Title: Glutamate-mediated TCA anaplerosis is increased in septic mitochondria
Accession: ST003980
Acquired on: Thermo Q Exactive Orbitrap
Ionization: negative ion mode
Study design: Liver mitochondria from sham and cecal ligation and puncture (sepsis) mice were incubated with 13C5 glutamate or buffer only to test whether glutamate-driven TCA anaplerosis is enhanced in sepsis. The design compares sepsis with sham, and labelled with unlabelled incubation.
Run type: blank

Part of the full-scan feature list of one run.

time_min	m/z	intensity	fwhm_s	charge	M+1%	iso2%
9.02	159.103	7.9e7	8	-	-	-
9.02	103.040	1.7e7	5	1	4	-
9.13	103.040	1.6e7	9	-	-	-
9.19	159.103	9.1e7	8	1	9	-
9.37	139.081	6.1e7	5	1	0	1
9.41	159.103	8.5e7	8	-	-	-
9.60	159.103	1.1e8	12	-	-	-
9.60	103.040	2.0e7	5	-	-	-
9.67	159.103	1.0e8	6	-	-	-
9.74	103.040	2.0e7	3	-	-	-
9.81	159.103	1.3e8	12	-	-	-
9.86	103.040	2.3e7	9	-	-	-
9.89	103.040	2.1e7	2	-	-	-
9.92	103.040	2.3e7	3	-	-	-
10.01	103.040	2.5e7	6	-	-	-
10.07	159.103	1.3e8	6	1	9	-
10.15	159.103	1.6e8	6	1	9	-
10.17	103.040	2.5e7	5	-	-	-
10.19	103.040	2.3e7	2	-	-	-
10.23	103.040	2.6e7	7	-	-	-
10.25	159.103	1.3e8	8	-	-	-
10.37	87.045	2.1e7	4	-	-	-
10.42	87.045	2.0e7	3	-	-	-
10.42	103.040	2.4e7	4	-	-	-
10.44	159.103	1.5e8	8	-	-	-
10.44	87.045	2.1e7	3	-	-	-
10.47	103.040	2.2e7	3	-	-	-
10.53	159.103	1.6e8	5	-	-	-
10.53	103.040	2.0e7	2	-	-	-
10.57	103.040	2.8e7	4	-	-	-
10.60	103.040	2.4e7	3	-	-	-
10.63	87.045	1.9e7	3	-	-	-
10.65	159.103	1.5e8	6	-	-	-
10.67	87.045	2.3e7	12	-	-	-
10.70	103.040	2.3e7	3	-	-	-
10.73	159.103	1.9e8	8	-	-	-
10.79	87.045	2.2e7	3	-	-	-
10.84	103.040	2.7e7	7	-	-	-
10.85	87.045	2.6e7	3	-	-	-
10.91	87.045	2.5e7	2	-	-	-
10.92	160.106	1.6e7	18	-	-	-
10.94	103.040	2.7e7	7	-	-	-
10.97	103.040	2.3e7	4	-	-	-
11.06	103.040	3.6e7	6	1	4	1
11.11	159.103	1.8e8	12	-	-	-
11.23	159.103	2.0e8	14	1	9	-
11.23	87.045	3.5e7	25	-	-	-
11.27	103.040	2.1e7	5	-	-	-
11.33	103.040	2.3e7	2	-	-	-
11.38	103.040	2.4e7	6	-	-	-
11.43	87.045	3.7e7	3	-	-	-
11.46	159.103	1.9e8	14	1	9	-
11.46	103.040	2.5e7	9	-	-	-
11.49	87.045	3.4e7	2	-	-	-
11.54	87.045	3.4e7	3	-	-	-
11.58	87.045	4.4e7	3	-	-	-
11.60	87.045	3.7e7	2	-	-	-
11.63	159.103	2.1e8	9	-	-	-
11.65	103.040	2.3e7	4	-	-	-
11.69	103.040	1.8e7	3	-	-	-
11.72	103.040	2.1e7	7	-	-	-
11.85	87.045	4.3e7	2	-	-	-
11.86	159.103	2.0e8	13	1	9	-
11.86	103.040	1.7e7	3	-	-	-
11.88	87.045	4.3e7	2	-	-	-
11.88	103.040	1.6e7	3	-	-	-
11.91	87.045	4.8e7	2	-	-	-
11.96	159.103	2.1e8	7	1	9	-
11.96	87.045	4.8e7	3	-	-	-
12.09	87.045	5.2e7	2	-	-	-
12.16	159.103	2.0e8	12	-	-	-
12.21	87.045	5.5e7	3	-	-	-
12.30	159.103	2.1e8	9	1	9	-
12.30	87.045	6.1e7	14	-	-	-
12.46	87.045	5.3e7	4	-	-	-
12.53	87.045	5.6e7	2	-	-	-
12.58	87.045	5.6e7	3	-	-	-
12.63	159.103	2.1e8	4	-	-	-
12.64	87.045	6.6e7	3	-	-	-
12.67	87.045	6.6e7	3	-	-	-
12.74	159.103	2.2e8	14	-	-	-
12.74	145.087	1.6e7	10	-	-	-
12.77	87.045	8.1e7	12	1	0	-
12.93	160.106	2.0e7	37	-	-	-
12.96	159.103	2.2e8	10	-	-	-
12.99	145.087	1.6e7	9	-	-	-
13.06	159.103	2.2e8	5	-	-	-
13.12	87.045	6.0e7	2	-	-	-
13.15	87.045	5.9e7	2	-	-	-
13.18	159.103	2.1e8	10	-	-	-
13.18	87.045	6.7e7	2	-	-	-
13.24	87.045	6.9e7	9	-	-	-
13.29	87.045	6.1e7	4	1	0	-
13.35	159.103	2.1e8	7	-	-	-
13.38	87.045	6.2e7	2	-	-	-
13.40	159.103	2.1e8	6	-	-	-
13.40	87.045	6.7e7	3	-	-	-
13.51	159.103	2.2e8	2	-	-	-
13.51	87.045	6.2e7	9	1	0	-
13.56	159.103	2.3e8	7	-	-	-
13.56	145.087	1.6e7	5	-	-	-
13.60	87.045	5.5e7	7	-	-	-
13.64	145.087	1.6e7	5	-	-	-
13.67	159.103	2.3e8	6	-	-	-
13.71	145.087	1.7e7	4	-	-	-
13.72	159.103	2.4e8	5	1	9	-
13.73	87.045	4.4e7	2	-	-	-
13.76	145.087	1.6e7	6	-	-	-
13.78	87.045	3.3e7	2	-	-	-
13.80	159.103	2.3e8	3	-	-	-
13.86	145.087	1.7e7	10	-	-	-
13.90	87.045	3.7e7	3	-	-	-
13.93	159.103	2.4e8	7	1	9	-
13.96	87.045	3.9e7	9	-	-	-
13.98	159.103	2.0e8	2	-	-	-
14.01	87.045	3.0e7	3	-	-	-
14.03	87.045	2.8e7	3	-	-	-
14.11	87.045	3.0e7	4	-	-	-
14.14	87.045	3.6e7	7	-	-	-
14.14	145.087	1.8e7	9	-	-	-
14.15	159.103	2.6e8	10	1	9	-
14.20	160.106	2.1e7	6	-	-	-
14.24	159.103	2.4e8	11	-	-	-
14.25	145.087	1.6e7	9	-	-	-
14.32	87.045	3.1e7	14	-	-	-
14.43	159.103	2.5e8	5	1	0	-
14.43	160.106	2.2e7	2	-	-	-
14.49	160.106	2.2e7	10	-	-	-
14.62	159.103	2.5e8	9	-	-	-
14.63	145.087	1.6e7	15	-	-	-
14.68	87.045	3.0e7	16	-	-	-
14.69	145.087	1.7e7	8	-	-	-
14.78	159.103	2.6e8	9	1	9	-
14.84	145.087	1.6e7	9	-	-	-
14.88	159.103	2.5e8	6	-	-	-
14.88	87.045	2.6e7	3	-	-	-
14.92	87.045	2.4e7	2	-	-	-
15.01	87.045	2.8e7	15	-	-	-
15.01	145.087	1.8e7	27	-	-	-
15.02	159.103	2.8e8	6	-	-	-
15.07	159.103	2.6e8	6	-	-	-
15.11	160.106	2.3e7	6	-	-	-
15.14	159.103	2.5e8	3	-	-	-
15.31	159.103	2.7e8	5	-	-	-
15.31	87.045	2.7e7	16	-	-	-
15.40	159.103	2.6e8	2	-	-	-
15.41	159.103	2.4e8	3	-	-	-
15.53	159.103	2.8e8	8	-	-	-
15.58	87.045	2.7e7	20	-	-	-
15.63	159.103	2.8e8	11	-	-	-
15.74	160.106	2.8e7	10	-	-	-
15.74	145.087	1.9e7	11	-	-	-
15.82	159.103	3.0e8	7	-	-	-
15.86	87.045	2.4e7	2	-	-	-
15.88	159.103	2.7e8	6	-	-	-
15.94	145.087	1.6e7	3	-	-	-
15.95	87.045	2.4e7	4	-	-	-
15.98	87.045	2.0e7	2	-	-	-
16.00	159.103	2.5e8	5	-	-	-
16.03	87.045	2.3e7	3	-	-	-
16.03	145.087	1.7e7	10	-	-	-
16.06	159.103	2.4e8	4	-	-	-
16.06	87.045	2.1e7	2	-	-	-
16.11	87.045	2.3e7	3	-	-	-
16.18	159.103	2.4e8	11	-	-	-
16.18	145.087	2.0e7	5	1	8	-
16.21	87.045	2.2e7	4	-	-	-
16.21	145.087	1.8e7	9	1	8	-
16.26	87.045	2.2e7	3	-	-	-
16.32	160.106	2.3e7	14	-	-	-
16.41	159.103	3.0e8	14	1	0	-
16.41	160.106	2.6e7	9	-	-	-
16.41	145.087	1.9e7	7	-	-	-
16.50	159.103	2.8e8	2	-	-	-
16.50	87.045	2.4e7	5	-	-	-
16.50	145.087	1.6e7	9	-	-	-
16.53	159.103	2.8e8	6	-	-	-
16.67	87.045	2.5e7	3	-	-	-
16.69	159.103	3.0e8	11	1	9	-
16.69	87.045	2.8e7	5	-	-	-
16.77	87.045	2.4e7	7	-	-	-
16.85	87.045	2.4e7	6	-	-	-
16.89	159.103	2.9e8	14	-	-	-
16.92	87.045	2.8e7	9	-	-	-
17.07	159.103	2.9e8	7	-	-	-
17.12	87.045	2.1e7	3	-	-	-
17.18	159.103	2.7e8	5	-	-	-
17.24	159.103	2.9e8	8	-	-	-
17.37	87.045	2.2e7	2	-	-	-
17.39	159.103	3.0e8	6	1	9	1
17.39	87.045	2.8e7	5	-	-	-
17.54	159.103	3.1e8	20	1	9	-
17.65	87.045	2.8e7	5	-	-	-
17.74	87.045	2.7e7	11	-	-	-
17.78	160.106	2.5e7	3	-	-	-
17.82	160.106	2.8e7	4	-	-	-
17.86	159.103	3.1e8	6	-	-	-
17.86	87.045	2.7e7	13	-	-	-
17.99	159.103	3.1e8	9	-	-	-
18.16	139.077	1.8e7	6	-	-	-
